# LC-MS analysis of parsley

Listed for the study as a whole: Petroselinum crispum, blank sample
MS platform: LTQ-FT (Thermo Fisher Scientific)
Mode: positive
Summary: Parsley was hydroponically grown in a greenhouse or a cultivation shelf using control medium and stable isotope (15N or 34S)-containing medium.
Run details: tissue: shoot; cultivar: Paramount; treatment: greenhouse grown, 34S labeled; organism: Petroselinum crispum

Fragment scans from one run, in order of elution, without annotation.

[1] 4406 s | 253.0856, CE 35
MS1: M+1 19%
128.921 (103), 150.930 (999), 151.936 (225), 197.145 (32), 225.167 (64), 226.172 (44), 238.165 (132), 239.189 (90)

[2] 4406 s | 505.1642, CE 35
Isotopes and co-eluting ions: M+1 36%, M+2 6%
149.019 (85), 253.091 (999), 301.082 (319), 325.098 (106), 326.215 (261), 330.069 (61), 377.457 (54), 424.879 (111), 447.420 (71), 459.111 (131), 469.481 (149), 470.380 (699), 487.228 (616), 488.023 (105)

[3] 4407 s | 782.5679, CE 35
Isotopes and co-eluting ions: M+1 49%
361.390 (77), 405.366 (55), 501.958 (76), 502.615 (999), 503.595 (330), 520.441 (458), 521.461 (60), 530.865 (112), 593.773 (105), 599.610 (72), 651.115 (170), 652.008 (57), 724.478 (53), 749.834 (52)

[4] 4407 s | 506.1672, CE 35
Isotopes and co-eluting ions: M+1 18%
219.190 (30), 253.221 (136), 254.043 (144), 254.737 (30), 263.210 (999), 302.243 (27), 307.286 (125), 425.452 (92), 445.372 (33), 446.388 (46), 470.307 (39), 471.286 (49), 487.165 (49), 488.116 (109)

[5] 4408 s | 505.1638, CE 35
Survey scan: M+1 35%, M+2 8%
241.057 (183), 253.151 (455), 283.352 (125), 301.011 (769), 313.387 (137), 324.866 (134), 326.205 (292), 407.289 (493), 445.198 (168), 457.283 (130), 467.413 (170), 470.198 (695), 486.561 (238), 487.471 (999)

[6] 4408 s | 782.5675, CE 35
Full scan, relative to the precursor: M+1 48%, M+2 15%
406.378 (73), 424.128 (61), 454.324 (102), 471.078 (102), 491.262 (63), 502.341 (999), 520.481 (771), 540.170 (86), 550.342 (51), 599.378 (273), 653.181 (129), 725.901 (61), 737.468 (54), 749.381 (61)

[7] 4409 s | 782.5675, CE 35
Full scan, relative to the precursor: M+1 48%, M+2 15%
373.362 (66), 403.354 (330), 502.465 (999), 503.524 (323), 509.261 (98), 519.149 (113), 520.227 (879), 521.402 (332), 599.406 (48), 600.493 (60), 651.066 (96), 721.398 (85), 738.596 (82), 750.930 (57)

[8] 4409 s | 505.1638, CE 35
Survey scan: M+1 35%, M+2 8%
146.997 (53), 253.086 (255), 254.176 (163), 255.174 (45), 263.113 (999), 263.798 (118), 289.080 (30), 307.249 (157), 390.286 (32), 425.336 (95), 447.317 (29), 471.372 (30), 487.293 (48), 488.306 (72)

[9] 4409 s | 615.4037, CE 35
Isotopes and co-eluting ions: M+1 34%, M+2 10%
207.176 (36), 221.184 (125), 287.237 (59), 377.347 (38), 389.255 (58), 417.333 (34), 429.333 (41), 505.415 (74), 509.340 (59), 523.373 (999), 541.480 (55), 557.476 (84), 579.472 (118), 597.382 (689)

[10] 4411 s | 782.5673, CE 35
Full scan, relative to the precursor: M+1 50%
265.148 (66), 270.859 (58), 318.246 (60), 502.359 (999), 505.298 (72), 520.367 (294), 535.208 (80), 599.512 (102), 620.229 (71), 657.249 (62), 722.620 (51), 749.422 (55), 763.116 (59), 764.711 (91)

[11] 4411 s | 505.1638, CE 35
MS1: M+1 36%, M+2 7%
146.922 (58), 252.951 (525), 254.071 (551), 263.179 (999), 292.724 (68), 301.068 (144), 302.249 (65), 307.287 (136), 353.407 (67), 390.717 (73), 447.127 (48), 462.288 (80), 470.328 (57), 488.427 (147)

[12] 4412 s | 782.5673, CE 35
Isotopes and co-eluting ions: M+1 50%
361.267 (54), 403.362 (162), 456.274 (82), 489.383 (62), 502.484 (999), 503.464 (345), 520.466 (847), 521.356 (65), 529.570 (56), 600.491 (83), 623.987 (79), 651.304 (90), 707.785 (96), 765.597 (106)

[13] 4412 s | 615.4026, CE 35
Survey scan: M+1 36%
221.148 (140), 247.228 (34), 287.213 (55), 363.297 (44), 389.292 (63), 417.470 (34), 429.212 (44), 505.293 (112), 509.304 (61), 523.346 (999), 541.449 (36), 557.362 (95), 579.455 (110), 597.364 (758)

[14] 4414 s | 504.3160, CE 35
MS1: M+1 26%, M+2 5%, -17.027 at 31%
216.169 (118), 227.269 (107), 268.791 (166), 307.287 (300), 322.102 (95), 325.131 (475), 350.341 (105), 432.445 (198), 445.353 (101), 460.190 (473), 469.347 (715), 485.206 (224), 487.331 (999), 501.666 (124)

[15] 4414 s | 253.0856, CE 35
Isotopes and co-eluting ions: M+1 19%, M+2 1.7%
129.096 (78), 129.967 (153), 151.050 (686), 151.975 (999), 152.979 (720), 167.204 (73), 180.007 (34), 198.035 (47), 199.171 (64), 226.075 (108), 227.080 (129), 237.111 (45), 239.006 (138), 240.068 (264)

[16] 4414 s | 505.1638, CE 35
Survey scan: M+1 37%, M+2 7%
253.167 (440), 254.302 (528), 255.223 (214), 256.321 (185), 263.272 (732), 358.331 (156), 379.342 (156), 405.154 (197), 407.408 (174), 426.078 (196), 440.398 (225), 445.999 (178), 449.137 (340), 489.378 (999)

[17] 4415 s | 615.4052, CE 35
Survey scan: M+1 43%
221.110 (110), 287.185 (41), 363.337 (46), 389.208 (73), 417.382 (52), 429.418 (46), 457.322 (39), 505.477 (89), 509.390 (88), 523.396 (999), 541.386 (42), 557.497 (78), 579.409 (116), 597.453 (662)

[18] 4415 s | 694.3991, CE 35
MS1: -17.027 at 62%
353.201 (999), 363.868 (66), 461.120 (62), 467.172 (70), 497.373 (230), 576.575 (105), 595.580 (75), 606.310 (113), 624.219 (102), 659.314 (67), 667.279 (62), 675.283 (133), 676.413 (233), 677.029 (190)

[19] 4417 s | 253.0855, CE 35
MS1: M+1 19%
129.944 (99), 150.985 (690), 152.086 (999), 153.087 (646), 167.111 (43), 168.156 (58), 180.894 (30), 187.195 (43), 198.056 (50), 199.102 (37), 226.146 (128), 227.156 (95), 238.950 (147), 240.086 (340)

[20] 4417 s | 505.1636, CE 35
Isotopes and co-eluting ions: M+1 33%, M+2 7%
235.275 (161), 254.192 (340), 291.151 (163), 307.261 (304), 335.341 (257), 370.690 (182), 373.093 (147), 419.146 (296), 447.282 (328), 461.548 (221), 463.374 (302), 478.799 (145), 489.148 (999), 490.907 (170)

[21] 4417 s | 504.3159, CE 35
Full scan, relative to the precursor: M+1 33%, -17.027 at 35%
282.344 (876), 310.989 (147), 312.334 (139), 361.168 (126), 374.463 (175), 375.297 (171), 441.394 (121), 442.758 (350), 451.365 (197), 458.183 (210), 460.234 (128), 469.318 (452), 486.368 (999), 487.230 (898)

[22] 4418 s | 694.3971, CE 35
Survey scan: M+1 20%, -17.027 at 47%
261.268 (414), 353.251 (999), 401.711 (153), 441.804 (198), 442.852 (181), 497.405 (212), 513.651 (122), 514.483 (193), 531.806 (109), 552.496 (278), 650.187 (95), 659.213 (183), 676.114 (383), 677.067 (162)

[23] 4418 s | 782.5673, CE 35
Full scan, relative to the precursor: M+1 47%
404.435 (704), 407.200 (170), 502.390 (220), 503.321 (353), 504.368 (999), 521.461 (194), 522.222 (203), 590.232 (200), 599.620 (134), 600.411 (406), 618.401 (191), 622.361 (173), 651.051 (166), 740.421 (170)

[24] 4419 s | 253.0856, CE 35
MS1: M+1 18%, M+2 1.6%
128.890 (90), 130.016 (131), 150.978 (841), 151.968 (999), 153.008 (730), 171.063 (60), 197.143 (49), 198.114 (77), 199.153 (64), 225.195 (58), 226.074 (93), 227.118 (147), 239.152 (260), 240.129 (254)

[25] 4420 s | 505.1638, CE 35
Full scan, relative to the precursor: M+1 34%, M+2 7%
253.253 (535), 254.070 (353), 256.123 (205), 263.323 (603), 363.326 (412), 405.429 (220), 419.351 (284), 425.686 (262), 445.353 (223), 447.143 (517), 449.279 (521), 461.065 (322), 463.187 (338), 489.462 (999)

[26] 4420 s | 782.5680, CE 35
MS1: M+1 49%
391.003 (255), 404.282 (440), 498.384 (288), 502.348 (588), 503.520 (999), 504.524 (813), 520.237 (680), 521.609 (555), 538.390 (432), 643.659 (699), 694.481 (335), 738.567 (268), 748.640 (258), 766.713 (700)

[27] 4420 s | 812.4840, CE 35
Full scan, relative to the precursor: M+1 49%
235.135 (290), 251.144 (590), 263.029 (609), 278.755 (999), 309.174 (285), 322.912 (918), 367.174 (466), 410.960 (309), 455.172 (327), 498.837 (317), 543.154 (261), 620.230 (358), 683.311 (314), 776.742 (887)

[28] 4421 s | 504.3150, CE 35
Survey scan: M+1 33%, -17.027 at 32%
227.072 (174), 300.983 (155), 310.323 (201), 312.362 (190), 406.486 (155), 421.093 (166), 432.468 (300), 444.394 (398), 445.350 (145), 460.336 (999), 461.513 (232), 469.290 (366), 470.318 (185), 487.226 (629)

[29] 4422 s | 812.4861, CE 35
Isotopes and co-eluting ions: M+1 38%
235.019 (749), 250.995 (757), 263.103 (835), 278.928 (871), 306.867 (438), 322.948 (999), 351.207 (461), 366.908 (497), 394.716 (519), 454.827 (478), 560.108 (243), 685.670 (289), 776.647 (481), 794.439 (425)

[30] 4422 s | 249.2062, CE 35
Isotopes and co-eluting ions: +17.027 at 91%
101.024 (40), 114.938 (122), 116.979 (119), 151.020 (22), 166.952 (48), 172.946 (999), 189.046 (57), 203.934 (54), 221.005 (24), 224.201 (67), 231.110 (115)

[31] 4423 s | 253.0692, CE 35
105.010 (12), 128.976 (129), 147.007 (11), 150.951 (999), 152.053 (30), 167.214 (30), 169.051 (17), 178.998 (56), 183.163 (23), 197.163 (55), 225.137 (90), 226.154 (34), 238.027 (182), 239.123 (37)

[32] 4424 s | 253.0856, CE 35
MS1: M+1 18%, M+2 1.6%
103.090 (22), 122.939 (42), 129.041 (131), 151.068 (999), 151.883 (73), 155.030 (18), 167.076 (46), 169.191 (22), 179.118 (31), 185.176 (33), 197.082 (35), 211.033 (19), 225.016 (66), 238.153 (152)

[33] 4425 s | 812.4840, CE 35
235.044 (999), 251.077 (472), 263.083 (969), 278.953 (652), 306.875 (319), 322.912 (890), 367.089 (560), 369.314 (191), 411.128 (214), 551.535 (234), 685.557 (416), 753.400 (361), 776.567 (362), 794.514 (236)

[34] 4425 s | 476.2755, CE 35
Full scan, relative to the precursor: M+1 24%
271.111 (12), 272.112 (21), 335.220 (999), 458.259 (38)

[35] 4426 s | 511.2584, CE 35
197.105 (46), 253.156 (999), 259.090 (121), 293.254 (56), 335.211 (43), 346.124 (100), 393.117 (52), 395.104 (49), 423.172 (175), 437.712 (135), 451.387 (89), 453.324 (40), 493.460 (118), 502.565 (61)

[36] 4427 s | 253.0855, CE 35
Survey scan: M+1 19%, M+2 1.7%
129.004 (60), 150.962 (999), 152.050 (285), 179.914 (31), 197.055 (52), 225.151 (71), 226.179 (52), 238.132 (156), 239.070 (80)

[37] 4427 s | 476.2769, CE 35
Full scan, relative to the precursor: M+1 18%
271.130 (12), 272.084 (14), 335.283 (999), 458.314 (56)

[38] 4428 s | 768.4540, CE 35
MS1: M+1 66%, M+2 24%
219.011 (303), 234.884 (939), 251.051 (999), 263.155 (857), 278.914 (568), 306.980 (190), 323.074 (376), 339.114 (167), 367.016 (395), 411.050 (282), 413.258 (154), 499.071 (228), 732.899 (354), 750.536 (257)

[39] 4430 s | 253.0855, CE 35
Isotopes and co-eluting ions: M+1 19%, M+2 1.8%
102.878 (41), 129.007 (97), 150.938 (999), 152.083 (23), 165.015 (18), 167.103 (44), 179.164 (60), 183.152 (28), 184.940 (15), 190.024 (19), 197.030 (58), 225.079 (153), 235.164 (17), 238.084 (142)

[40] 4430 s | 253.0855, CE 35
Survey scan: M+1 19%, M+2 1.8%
103.043 (29), 129.018 (95), 130.027 (39), 150.961 (999), 152.030 (242), 169.102 (25), 179.138 (28), 185.217 (34), 197.144 (34), 198.130 (34), 225.128 (63), 226.175 (39), 237.981 (152), 239.111 (105)

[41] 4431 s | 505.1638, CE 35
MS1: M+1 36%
209.059 (164), 253.208 (233), 271.312 (145), 282.946 (170), 301.146 (504), 354.657 (143), 401.201 (132), 461.309 (487), 462.285 (707), 469.556 (128), 473.251 (195), 486.754 (197), 487.490 (999), 488.195 (303)

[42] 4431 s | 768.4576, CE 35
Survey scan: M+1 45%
218.983 (388), 235.007 (533), 251.091 (951), 263.055 (954), 278.983 (999), 295.101 (429), 322.965 (651), 350.847 (409), 366.990 (434), 394.887 (196), 455.114 (281), 499.085 (243), 543.047 (308), 732.779 (505)

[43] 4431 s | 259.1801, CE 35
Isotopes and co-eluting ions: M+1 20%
143.952 (999), 160.977 (718), 214.090 (11), 242.184 (417)

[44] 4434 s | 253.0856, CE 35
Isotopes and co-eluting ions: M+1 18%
128.964 (90), 150.988 (999), 152.052 (156), 167.031 (31), 197.016 (48), 225.073 (86), 238.077 (117), 239.176 (61)

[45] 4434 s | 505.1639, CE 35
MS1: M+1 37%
253.103 (286), 261.243 (195), 282.273 (213), 283.145 (365), 301.080 (493), 366.962 (167), 431.263 (178), 432.295 (158), 434.338 (168), 462.192 (431), 468.434 (165), 469.501 (156), 486.518 (123), 487.310 (999)

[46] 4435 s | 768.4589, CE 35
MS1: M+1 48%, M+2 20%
218.997 (179), 235.098 (793), 251.059 (999), 263.072 (649), 279.110 (521), 295.036 (388), 323.025 (743), 351.042 (188), 367.057 (354), 410.879 (376), 454.893 (339), 542.875 (145), 732.153 (334), 733.013 (296)

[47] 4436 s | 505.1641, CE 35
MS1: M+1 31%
237.224 (249), 253.082 (264), 294.166 (368), 301.081 (941), 309.292 (359), 324.093 (265), 393.007 (282), 431.289 (374), 433.381 (464), 434.662 (726), 446.224 (403), 461.204 (639), 469.442 (474), 486.988 (999)

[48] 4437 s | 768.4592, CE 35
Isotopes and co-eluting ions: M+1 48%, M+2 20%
234.984 (908), 236.066 (444), 251.004 (892), 252.174 (337), 263.169 (757), 278.861 (920), 307.060 (355), 322.910 (999), 339.034 (341), 367.114 (337), 368.286 (319), 410.957 (449), 455.094 (347), 733.155 (443)

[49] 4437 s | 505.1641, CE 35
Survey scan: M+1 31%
253.230 (316), 301.167 (234), 313.237 (390), 365.946 (449), 375.108 (298), 391.326 (304), 418.439 (565), 441.404 (515), 446.286 (228), 460.422 (237), 462.404 (799), 463.396 (999), 484.061 (440), 488.192 (921)

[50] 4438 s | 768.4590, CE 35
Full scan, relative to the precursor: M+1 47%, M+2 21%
219.033 (242), 234.964 (428), 236.028 (256), 251.059 (519), 252.064 (458), 263.013 (999), 264.120 (215), 278.850 (796), 279.969 (467), 322.935 (761), 324.086 (300), 351.907 (293), 366.971 (345), 733.652 (453)

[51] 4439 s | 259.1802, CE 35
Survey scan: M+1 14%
144.025 (999), 161.032 (724), 242.066 (384)

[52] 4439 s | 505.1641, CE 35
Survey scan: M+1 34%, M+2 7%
177.110 (352), 255.270 (932), 282.851 (999), 346.406 (432), 364.099 (598), 418.466 (345), 424.344 (497), 429.417 (345), 434.158 (840), 462.348 (386), 474.504 (364), 488.543 (406), 489.562 (998), 496.535 (456)

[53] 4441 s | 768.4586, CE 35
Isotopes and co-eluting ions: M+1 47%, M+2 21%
218.874 (296), 235.092 (858), 250.964 (663), 252.015 (267), 263.251 (675), 264.113 (348), 279.030 (686), 280.124 (288), 323.005 (999), 367.154 (587), 411.110 (379), 455.144 (335), 733.218 (318), 733.988 (578)

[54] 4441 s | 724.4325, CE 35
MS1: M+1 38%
207.105 (280), 219.005 (567), 234.951 (999), 251.108 (979), 263.043 (599), 278.993 (620), 294.957 (247), 306.806 (324), 323.010 (585), 366.905 (500), 382.795 (196), 499.020 (237), 688.435 (376), 689.120 (405)

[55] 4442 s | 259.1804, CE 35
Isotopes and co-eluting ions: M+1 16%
144.000 (999), 161.037 (763), 242.246 (368)

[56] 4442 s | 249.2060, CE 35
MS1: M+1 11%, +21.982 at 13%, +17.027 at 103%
108.970 (43), 114.881 (522), 116.989 (310), 161.069 (72), 173.189 (999), 175.048 (165), 179.011 (60), 189.162 (85), 193.107 (88), 203.053 (132), 207.127 (145), 221.201 (107), 230.985 (771), 234.085 (47)

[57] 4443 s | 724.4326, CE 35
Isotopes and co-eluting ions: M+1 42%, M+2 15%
218.982 (362), 234.999 (953), 251.007 (814), 263.027 (999), 278.898 (522), 295.086 (237), 322.994 (244), 350.851 (269), 367.128 (515), 410.978 (395), 454.972 (197), 499.125 (303), 688.539 (300), 689.245 (235)

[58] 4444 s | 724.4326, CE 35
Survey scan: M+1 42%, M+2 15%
207.071 (352), 218.924 (316), 235.034 (999), 251.032 (887), 263.082 (860), 278.906 (692), 306.930 (234), 323.025 (712), 350.858 (312), 367.134 (475), 410.990 (420), 454.998 (231), 499.097 (265), 688.928 (559)

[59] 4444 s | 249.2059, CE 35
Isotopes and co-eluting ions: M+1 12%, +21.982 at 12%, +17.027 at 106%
100.990 (77), 115.000 (316), 117.085 (163), 122.899 (43), 173.004 (999), 175.000 (182), 177.157 (34), 191.010 (51), 193.090 (97), 203.138 (71), 206.956 (90), 221.059 (129), 231.143 (384), 234.016 (42)

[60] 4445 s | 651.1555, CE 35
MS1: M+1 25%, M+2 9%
271.055 (999), 403.132 (27), 433.142 (29), 475.192 (33), 501.131 (15), 519.196 (617), 565.202 (50), 633.461 (13)
